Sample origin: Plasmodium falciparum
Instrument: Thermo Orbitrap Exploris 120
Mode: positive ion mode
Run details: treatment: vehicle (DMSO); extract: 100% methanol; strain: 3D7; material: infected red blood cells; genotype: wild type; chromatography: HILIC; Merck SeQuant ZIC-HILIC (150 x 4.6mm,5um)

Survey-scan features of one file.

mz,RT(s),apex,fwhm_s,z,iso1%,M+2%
88.076,8,7.7e5,4,-,-,-
146.980,10,1.2e6,38,-,-,-
340.270,10,4.1e5,5,-,-,-
81.045,13,2.0e6,9,-,-,-
340.246,14,4.5e5,15,-,-,-
90.091,15,1.1e6,10,-,-,-
679.481,18,3.1e5,18,-,-,-
340.747,19,2.2e5,16,-,-,-
227.677,20,1.6e6,27,-,-,-
75.613,21,9.1e5,4,-,-,-
90.091,22,1.0e6,5,-,-,-
340.273,23,4.3e5,20,-,-,-
81.045,26,2.1e6,11,-,-,-
227.168,26,3.0e5,22,-,-,-
88.076,27,7.4e5,4,-,-,-
88.076,34,8.5e5,7,-,-,-
90.091,36,1.3e6,6,-,-,-
75.613,36,9.3e5,6,-,-,-
340.245,36,4.0e5,17,-,-,-
227.677,37,1.7e6,105,-,-,-
88.076,41,8.5e5,7,-,-,-
340.273,41,4.4e5,27,2,43,-
229.182,41,2.6e5,28,-,-,-
90.091,42,1.3e6,11,-,-,-
340.270,42,4.8e5,10,2,39,-
162.149,43,2.2e6,13,-,-,-
340.246,44,4.3e5,18,2,47,-
88.076,46,7.9e5,5,-,-,-
81.045,49,2.1e6,15,-,-,-
144.982,50,2.0e6,107,-,-,-
75.613,50,1.0e6,15,-,-,-
219.174,50,4.3e5,48,-,-,-
229.182,50,2.7e5,90,-,-,-
227.168,51,3.2e5,27,-,-,-
90.091,52,1.4e6,17,-,-,-
340.273,56,4.6e5,62,2,39,-
227.169,56,2.9e5,6,-,-,-
679.481,56,2.9e5,32,-,-,-
88.076,58,8.7e5,13,-,-,-
75.613,61,9.4e5,6,-,-,-
340.249,61,3.0e5,9,-,-,-
81.045,62,2.1e6,15,-,-,-
88.076,63,7.6e5,6,-,-,-
340.246,64,3.8e5,18,-,-,-
90.091,67,1.2e6,5,-,-,-
88.076,70,8.4e5,6,-,-,-
75.613,71,9.7e5,17,-,-,-
340.270,71,4.2e5,16,-,-,-
227.168,71,3.2e5,19,-,-,-
340.246,72,4.4e5,17,2,38,-
81.045,73,2.2e6,13,-,-,-
146.980,73,8.6e5,69,-,-,-
227.168,74,3.5e5,6,-,-,-
340.277,74,2.3e5,27,-,-,-
679.481,75,2.5e5,7,-,-,-
213.178,75,2.3e5,45,-,-,-
340.249,76,2.7e5,6,-,-,-
90.091,82,1.3e6,15,-,-,-
227.168,82,3.1e5,16,-,-,-
88.076,83,8.8e5,15,-,-,-
315.301,83,2.7e5,44,1,25,-
81.045,84,2.1e6,3,-,-,-
340.246,85,3.8e5,14,2,48,-
90.091,90,1.4e6,4,-,-,-
88.076,90,8.4e5,4,-,-,-
74.096,90,7.0e5,10,-,-,-
227.170,90,2.2e5,6,-,-,-
209.165,94,4.7e5,109,-,-,-
88.076,95,8.4e5,6,-,-,-
81.045,95,2.1e6,15,-,-,-
75.613,95,9.9e5,38,-,-,-
166.089,95,3.3e5,28,-,-,-
453.316,95,2.8e5,31,-,-,-
90.091,96,1.4e6,7,1,6,-
117.139,97,8.5e5,62,-,-,-
227.168,100,3.5e5,45,-,-,-
88.076,101,9.1e5,6,-,-,-
453.370,101,3.2e5,36,-,-,-
81.045,102,2.2e6,6,-,-,-
348.257,102,2.5e5,32,-,-,-
81.045,105,2.0e6,3,-,-,-
90.091,114,1.4e6,16,-,-,-
77.944,114,2.9e5,52,-,-,-
88.076,116,8.7e5,19,-,-,-
95.060,116,4.6e5,74,-,-,-
81.045,117,2.1e6,17,-,-,-
90.091,117,1.5e6,13,-,-,-
118.086,117,8.0e5,49,-,-,-
74.096,117,6.8e5,32,-,-,-
100.112,117,5.4e5,85,-,-,-
186.124,117,3.1e5,105,-,-,-
679.481,117,3.0e5,39,-,-,-
464.836,117,2.2e5,28,-,-,-
453.327,118,5.8e5,31,-,-,-
117.139,120,1.0e6,17,-,-,-
340.273,120,4.2e5,27,2,44,-
462.349,120,3.2e5,34,-,-,-
348.773,120,2.8e5,27,-,-,-
453.316,120,2.3e5,25,-,-,-
104.071,121,7.6e5,103,-,-,-
112.087,123,5.7e5,73,-,-,-
340.270,126,4.6e5,11,2,40,-
104.107,126,2.3e5,17,-,-,-
340.246,127,3.7e5,23,-,-,-
117.139,128,1.1e6,23,1,8,-
95.060,128,4.6e5,16,-,-,-
74.096,129,6.9e5,14,-,-,-
349.265,129,2.9e5,26,-,-,-
88.076,129,8.9e5,15,-,-,-
389.812,129,2.9e5,47,-,-,-
72.081,130,6.3e5,57,-,-,-
227.168,130,2.5e5,22,-,-,-
114.091,132,3.5e5,15,-,-,-
313.176,132,2.7e5,19,-,-,-
194.084,132,2.3e5,22,-,-,-
75.613,133,1.0e6,21,-,-,-
228.123,133,2.5e5,12,-,-,-
383.218,134,9.5e5,16,1,18,-
816.703,134,4.2e5,13,-,-,-
90.507,136,4.8e5,5,-,-,-
88.065,137,1.6e6,5,-,-,-
806.591,137,2.8e5,6,1,51,-
796.518,137,2.5e5,8,-,-,-
773.534,138,1.9e6,10,-,-,-
627.536,138,1.4e6,11,1,49,-
84.950,138,8.8e5,5,-,-,-
772.521,138,6.9e5,9,-,-,-
800.545,138,4.7e5,10,1,37,-
804.576,138,3.9e5,10,-,-,-
766.513,138,3.6e5,6,-,-,-
820.599,138,2.9e5,5,-,-,-
90.619,138,2.7e5,8,-,-,-
825.566,138,2.3e5,5,-,-,-
81.045,139,2.3e6,94,-,-,-
780.575,139,2.1e6,8,1,44,-
573.488,139,1.3e6,8,1,34,-
87.841,139,1.3e6,5,-,-,-
651.536,139,5.6e5,10,1,51,-
623.504,139,5.2e5,10,-,-,-
799.550,139,4.7e5,9,-,-,-
823.549,139,2.7e5,6,1,79,-
721.502,139,2.2e5,7,-,-,-
625.520,139,2.2e6,9,1,49,-
747.518,139,2.2e6,9,1,54,-
778.560,139,2.1e6,8,1,42,-
88.065,139,1.7e6,5,-,-,-
752.544,139,1.5e6,9,1,52,-
738.528,139,1.5e6,8,1,43,-
85.285,139,1.1e6,9,-,-,-
797.533,139,1.0e6,9,1,54,-
88.176,139,8.2e5,9,-,-,-
597.488,139,7.9e5,9,-,-,-
802.559,139,7.9e5,9,1,42,-
87.952,139,5.8e5,10,-,-,-
90.507,139,5.7e5,6,-,-,-
549.488,139,5.5e5,8,1,39,-
563.504,139,5.4e5,10,1,42,-
589.519,139,5.4e5,9,1,36,-
653.552,139,5.3e5,9,1,59,-
795.518,139,4.2e5,8,-,-,-
624.505,139,4.1e5,7,-,-,-
85.061,139,3.8e5,8,-,-,-
828.575,139,3.7e5,6,-,-,-
90.731,139,2.8e5,5,-,-,-
83.282,139,2.4e5,7,-,-,-
784.513,140,1.8e6,13,1,43,-
771.517,140,1.5e6,10,-,-,-
777.566,140,1.3e6,11,-,-,-
902.576,140,1.3e6,11,1,48,-
774.536,140,1.1e6,9,-,-,-
878.576,140,1.1e6,11,-,-,-
87.617,140,9.6e5,11,-,-,-
90.283,140,9.4e5,11,-,-,-
876.560,140,9.2e5,9,1,41,-
930.607,140,7.3e5,13,-,-,-
591.535,140,6.5e5,11,1,52,-
769.502,140,5.7e5,9,1,49,-
598.489,140,5.5e5,9,-,-,-
745.502,140,5.5e5,10,1,45,-
88.289,140,5.1e5,8,-,-,-
369.352,140,4.3e5,8,-,-,-
87.728,140,4.3e5,8,-,-,-
90.395,140,4.1e5,9,-,-,-
80.037,140,3.7e5,15,-,-,-
87.393,140,3.4e5,8,-,-,-
84.726,140,3.3e5,8,-,-,-
826.561,140,3.0e5,9,-,-,-
900.560,140,2.9e5,5,-,-,-
735.518,140,2.9e5,6,-,-,-
928.591,140,2.8e5,10,1,61,-
805.579,140,2.7e5,7,-,-,-
834.528,141,7.3e5,13,1,73,-
852.560,141,7.2e5,9,1,47,-
887.565,141,2.9e5,7,-,-,-
1028.788,141,2.5e5,5,-,-,-
854.575,142,1.9e6,15,1,51,-
904.591,142,1.5e6,15,1,56,-
808.513,142,9.1e5,15,1,54,-
92.950,142,3.7e5,9,-,-,-
905.680,142,2.3e5,13,-,-,-
882.607,143,2.3e6,17,1,51,-
880.591,143,2.3e6,15,1,50,-
637.560,143,1.3e6,42,-,-,-
662.573,143,1.1e6,49,-,-,-
87.177,143,8.8e5,5,-,-,-
879.579,143,6.8e5,10,-,-,-
906.604,143,4.7e5,10,-,-,-
536.504,143,3.4e5,5,-,-,-
632.525,144,2.1e6,12,1,46,-
684.557,144,9.3e5,12,1,50,-
87.401,144,7.8e5,4,-,-,-
682.541,144,6.0e5,7,-,-,-
865.580,144,5.9e5,10,-,-,-
782.497,144,5.1e5,8,-,-,-
630.510,144,4.2e5,5,-,-,-
760.513,145,1.4e6,15,-,-,-
657.529,145,6.8e5,8,-,-,-
688.588,145,5.8e5,6,-,-,-
513.319,145,5.5e5,5,-,-,-
339.289,145,4.9e5,10,-,-,-
863.565,145,4.6e5,10,-,-,-
758.498,145,4.3e5,8,-,-,-
474.313,145,3.8e5,5,-,-,-
830.570,146,9.5e5,13,1,75,-
635.544,147,1.6e6,15,-,-,-
610.541,147,1.5e6,27,-,-,-
429.373,147,1.2e6,14,-,-,-
654.333,147,7.8e5,9,-,-,-
447.384,147,7.3e5,10,-,-,-
693.526,147,6.8e5,9,-,-,-
765.526,148,1.7e6,33,-,-,-
686.573,148,1.7e6,18,-,-,-
804.554,148,1.6e6,19,1,52,-
84.062,148,1.6e6,24,-,-,-
86.729,148,1.4e6,15,-,-,-
391.284,148,1.3e6,34,-,-,-
89.620,148,1.1e6,14,-,-,-
639.576,148,1.0e6,16,-,-,-
752.525,148,1.0e6,17,-,-,-
774.565,148,6.7e5,9,-,-,-
502.317,148,5.0e5,7,-,-,-
89.731,148,4.8e5,6,-,-,-
87.064,149,1.7e6,23,-,-,-
778.538,149,1.1e6,14,1,67,-
722.561,149,8.0e5,11,-,-,-
86.840,149,5.8e5,8,-,-,-
802.596,149,5.6e5,6,-,-,-
771.574,149,1.8e6,55,-,-,-
89.955,149,1.4e6,30,-,-,-
87.288,149,1.4e6,47,-,-,-
798.565,149,9.9e5,10,-,-,-
678.507,149,7.1e5,11,-,-,-
800.580,149,6.7e5,7,-,-,-
691.511,149,5.1e5,11,-,-,-
695.327,150,2.2e6,3,-,-,-
758.100,150,1.1e6,25,-,-,-
705.527,150,1.0e6,47,-,-,-
820.585,150,9.3e5,9,-,-,-
627.064,150,7.9e5,11,-,-,-
776.581,150,5.7e5,9,-,-,-
649.510,151,2.0e6,5,-,-,-
664.419,151,1.8e6,6,-,-,-
822.601,151,1.7e6,26,-,-,-
807.505,151,1.5e6,11,-,-,-
661.418,152,1.7e6,17,-,-,-
692.524,152,1.5e6,27,-,-,-
711.548,152,1.5e6,13,-,-,-
739.353,152,1.3e6,12,-,-,-
802.000,152,1.0e6,9,-,-,-
743.578,152,9.1e5,17,-,-,-
758.615,152,8.7e5,18,-,-,-
758.351,152,8.4e5,7,-,-,-
680.874,153,2.2e6,5,-,-,-
81.396,153,2.1e6,53,-,-,-
724.956,153,1.9e6,17,-,-,-
728.523,153,1.6e6,18,1,42,-
747.094,153,1.1e6,6,-,-,-
799.604,153,6.2e5,12,-,-,-
658.918,154,2.2e6,18,-,-,-
622.173,154,1.8e6,19,-,-,-
538.520,154,1.8e6,31,-,-,-
698.140,154,1.6e6,8,-,-,-
797.588,154,1.4e6,45,-,-,-
785.491,154,1.4e6,10,-,-,-
707.046,154,1.3e6,7,-,-,-
720.231,154,9.7e5,8,-,-,-
81.507,154,9.0e5,40,-,-,-
79.838,154,6.2e5,5,-,-,-
666.087,155,2.3e6,34,-,-,-
705.222,155,2.0e6,16,-,-,-
714.782,155,1.7e6,18,-,-,-
780.114,155,1.5e6,12,-,-,-
785.614,155,1.5e6,6,-,-,-
680.329,155,1.4e6,13,2,109,-
763.729,155,1.3e6,5,-,-,-
648.319,155,1.3e6,6,-,-,-
791.121,155,1.1e6,20,-,-,-
778.574,155,8.5e5,12,-,-,-
663.220,156,2.2e6,20,-,-,-
704.524,156,2.1e6,73,-,-,-
671.202,156,2.0e6,17,-,-,-
641.206,156,1.8e6,31,-,-,-
720.009,156,1.7e6,23,-,-,-
715.229,156,1.5e6,15,-,-,-
764.146,156,1.3e6,5,-,-,-
747.220,156,1.2e6,8,-,-,-
664.237,156,1.2e6,8,-,-,-
759.255,156,8.6e5,7,-,-,-
676.549,156,8.0e5,14,-,-,-
698.340,157,1.9e6,5,-,-,-
636.736,157,1.9e6,16,-,-,-
666.310,157,1.9e6,21,-,-,-
710.337,157,1.8e6,19,-,-,-
729.681,157,1.8e6,7,-,-,-
636.302,157,1.5e6,15,-,-,-
689.735,157,1.1e6,16,-,-,-
658.817,158,2.2e6,8,-,-,-
671.091,158,2.1e6,22,-,-,-
719.897,158,2.0e6,18,-,-,-
636.625,158,1.7e6,11,-,-,-
729.792,158,1.6e6,23,-,-,-
687.576,158,1.5e6,15,-,-,-
709.890,158,1.4e6,10,-,-,-
754.364,158,1.4e6,8,-,-,-
618.692,158,1.3e6,18,-,-,-
716.559,158,1.3e6,48,-,-,-
661.529,158,1.3e6,9,-,-,-
729.568,158,1.3e6,14,-,-,-
620.393,158,1.2e6,8,-,-,-
656.598,158,1.1e6,6,-,-,-
807.629,158,9.7e5,11,-,-,-
823.604,158,8.7e5,14,-,-,-
705.334,159,2.3e6,17,-,-,-
641.740,159,2.1e6,10,-,-,-
693.837,159,2.1e6,15,-,-,-
646.409,159,1.9e6,26,-,-,-
667.723,159,1.9e6,14,-,-,-
752.598,159,1.8e6,16,-,-,-
763.923,159,1.7e6,14,-,-,-
769.483,159,1.6e6,5,-,-,-
744.468,159,1.6e6,9,-,-,-
734.684,159,1.6e6,9,-,-,-
780.239,159,1.5e6,18,-,-,-
641.517,159,1.4e6,13,-,-,-
614.891,159,1.0e6,8,-,-,-
751.545,159,9.5e5,25,-,-,-
728.559,159,9.2e5,19,-,-,-
749.136,159,9.0e5,14,-,-,-
800.616,159,6.5e5,5,-,-,-
693.939,159,2.3e6,6,-,-,-
652.321,159,2.3e6,17,-,-,-
660.418,159,2.3e6,14,-,-,-
656.304,159,2.3e6,12,-,-,-
676.328,159,2.2e6,15,-,-,-
618.993,159,2.2e6,13,-,-,-
646.520,159,1.8e6,26,-,-,-
672.126,159,1.7e6,11,-,-,-
796.623,159,1.7e6,17,-,-,-
676.206,159,1.6e6,11,-,-,-
614.490,159,1.5e6,18,-,-,-
705.557,159,1.3e6,21,-,-,-
675.426,159,1.2e6,7,-,-,-
626.842,159,1.1e6,8,-,-,-
739.798,159,1.0e6,9,-,-,-
725.124,159,1.0e6,12,-,-,-
715.005,160,2.3e6,16,-,-,-
705.111,160,1.9e6,8,-,-,-
632.219,160,1.7e6,13,-,-,-
707.146,160,1.7e6,7,-,-,-
648.228,160,1.7e6,22,-,-,-
711.448,160,1.7e6,15,-,-,-
741.717,160,1.7e6,5,-,-,-
749.360,160,1.6e6,15,-,-,-
627.998,160,1.6e6,8,-,-,-
645.108,160,1.5e6,12,2,106,-
624.396,160,1.3e6,10,-,-,-
623.697,160,1.1e6,6,-,-,-
818.763,160,1.0e6,15,-,-,-
711.248,160,9.7e5,7,-,-,-
640.223,161,2.2e6,8,-,-,-
665.865,161,2.2e6,7,3,162,-
710.447,161,2.0e6,9,-,-,-
636.313,161,1.9e6,16,-,-,-
742.573,161,1.9e6,52,-,-,-
792.553,161,1.9e6,121,-,-,-
734.462,161,1.7e6,22,-,-,-
690.323,161,1.7e6,36,3,160,-
623.094,161,1.6e6,6,-,-,-
632.303,161,1.5e6,20,-,-,-
720.453,161,1.4e6,7,-,-,-
631.845,161,1.3e6,13,-,-,-
684.731,161,1.3e6,25,2,134,-
654.515,161,1.3e6,30,-,-,-
741.465,161,1.2e6,14,-,-,-
652.504,161,1.2e6,5,-,-,-
802.378,161,1.0e6,9,-,-,-
802.253,161,9.6e5,11,-,-,-
730.459,161,9.3e5,10,-,-,-
671.523,162,2.0e6,7,-,-,-
644.590,162,1.9e6,9,-,-,-
